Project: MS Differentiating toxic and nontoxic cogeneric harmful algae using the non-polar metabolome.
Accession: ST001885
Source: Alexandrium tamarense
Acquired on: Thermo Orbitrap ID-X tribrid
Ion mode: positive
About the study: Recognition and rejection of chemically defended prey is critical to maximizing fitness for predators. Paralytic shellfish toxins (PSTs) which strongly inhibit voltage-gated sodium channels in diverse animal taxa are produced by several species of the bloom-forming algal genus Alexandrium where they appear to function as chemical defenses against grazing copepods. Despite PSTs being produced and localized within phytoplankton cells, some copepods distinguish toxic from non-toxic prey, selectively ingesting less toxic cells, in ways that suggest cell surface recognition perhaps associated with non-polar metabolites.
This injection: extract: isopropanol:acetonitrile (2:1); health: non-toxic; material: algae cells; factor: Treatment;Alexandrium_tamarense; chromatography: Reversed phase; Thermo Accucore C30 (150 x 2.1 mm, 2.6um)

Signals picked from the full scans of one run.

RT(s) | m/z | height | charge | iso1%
118 | 764.494 | 6.0e5 | - | -
118 | 834.536 | 5.8e5 | 1 | 57
118 | 386.290 | 5.7e5 | - | -
118 | 365.269 | 5.4e5 | - | -
118 | 516.389 | 5.0e5 | - | -
118 | 835.503 | 5.0e5 | - | -
118 | 1022.756 | 4.8e5 | 1 | 39
118 | 419.277 | 4.3e5 | - | -
118 | 892.542 | 3.8e5 | 1 | 46
119 | 672.489 | 2.9e6 | 1 | 43
119 | 832.484 | 1.3e6 | 1 | 50
119 | 628.406 | 1.2e6 | 1 | 43
119 | 837.440 | 9.4e5 | 1 | 52
119 | 357.242 | 9.2e5 | - | -
119 | 402.300 | 7.9e5 | - | -
119 | 325.358 | 7.6e5 | - | -
119 | 638.426 | 7.0e5 | 1 | 36
119 | 433.274 | 3.8e5 | - | -
119 | 562.395 | 6.9e5 | 1 | 38
120 | 840.477 | 1.5e6 | 1 | 63
120 | 686.448 | 1.3e6 | 1 | 50
120 | 908.652 | 5.1e5 | - | -
120 | 698.447 | 4.8e5 | - | -
121 | 173.448 | 1.0e6 | - | -
121 | 652.442 | 9.5e5 | 1 | 37
121 | 1012.547 | 6.7e5 | 1 | 58
121 | 864.626 | 6.2e5 | 1 | 76
121 | 589.392 | 5.1e5 | - | -
121 | 493.476 | 4.8e5 | - | -
121 | 487.302 | 4.4e5 | - | -
121 | 672.432 | 3.9e5 | - | -
122 | 712.463 | 3.5e6 | 1 | 43
122 | 648.891 | 2.6e6 | 1 | 21
122 | 630.379 | 9.4e5 | 1 | 47
122 | 570.358 | 7.7e5 | 1 | 48
122 | 744.432 | 5.5e5 | - | -
122 | 1002.224 | 4.3e5 | - | -
122 | 738.458 | 4.3e5 | - | -
122 | 680.437 | 4.1e5 | - | -
122 | 1278.745 | 2.9e6 | 1 | 75
122 | 963.567 | 2.1e6 | 2 | 123
122 | 776.573 | 2.0e6 | 1 | 49
122 | 662.448 | 1.6e6 | 1 | 29
122 | 535.321 | 1.5e6 | 1 | 46
122 | 820.600 | 1.0e6 | 1 | 58
122 | 545.366 | 6.4e5 | - | -
122 | 534.381 | 4.4e5 | - | -
123 | 630.421 | 1.3e6 | 1 | 36
123 | 752.473 | 1.2e6 | 1 | 45
123 | 728.425 | 1.1e6 | 1 | 52
123 | 760.500 | 4.7e5 | 1 | 46
123 | 1306.777 | 4.3e5 | 1 | 67
123 | 757.541 | 4.1e5 | - | -
123 | 732.547 | 3.0e6 | 1 | 42
123 | 656.437 | 2.7e6 | 1 | 44
123 | 501.340 | 1.5e6 | 1 | 33
123 | 463.131 | 9.4e5 | - | -
123 | 1313.734 | 8.2e5 | - | -
123 | 654.458 | 8.0e5 | - | -
123 | 173.449 | 7.9e5 | - | -
123 | 930.594 | 5.8e5 | - | -
123 | 732.432 | 5.6e5 | - | -
123 | 507.408 | 4.6e5 | - | -
123 | 748.440 | 4.5e5 | - | -
123 | 645.256 | 4.3e5 | - | -
123 | 727.482 | 4.1e5 | - | -
124 | 602.426 | 2.8e6 | 1 | 44
124 | 658.453 | 1.6e6 | 1 | 32
124 | 670.453 | 9.6e5 | - | -
124 | 694.452 | 7.7e5 | 1 | 40
124 | 974.656 | 7.6e5 | - | -
124 | 718.468 | 7.2e5 | - | -
124 | 732.484 | 6.5e5 | 1 | 39
124 | 1313.064 | 6.2e5 | - | -
124 | 524.343 | 5.2e5 | - | -
124 | 820.556 | 5.1e5 | - | -
124 | 530.348 | 3.5e6 | 1 | 35
124 | 502.316 | 1.7e6 | 1 | 26
124 | 615.404 | 1.3e6 | - | -
124 | 485.290 | 1.3e6 | - | -
124 | 668.437 | 9.1e5 | 1 | 56
124 | 1313.399 | 7.0e5 | - | -
124 | 754.489 | 6.1e5 | 1 | 69
124 | 766.489 | 5.8e5 | 1 | 51
124 | 700.463 | 5.2e5 | - | -
124 | 507.272 | 4.4e5 | - | -
124 | 518.369 | 4.2e5 | - | -
125 | 391.263 | 3.0e6 | 1 | 37
125 | 588.411 | 2.6e6 | 1 | 29
125 | 516.389 | 2.3e6 | 1 | 34
125 | 480.389 | 1.0e6 | - | -
125 | 746.448 | 8.1e5 | 1 | 58
125 | 656.235 | 6.7e5 | 1 | 52
125 | 592.361 | 5.9e5 | - | -
125 | 642.421 | 5.6e5 | 1 | 42
125 | 385.342 | 4.9e5 | - | -
125 | 457.314 | 1.2e6 | 1 | 21
125 | 607.183 | 1.1e6 | 1 | 38
125 | 751.403 | 7.6e5 | 1 | 49
125 | 520.355 | 7.1e5 | 1 | 33
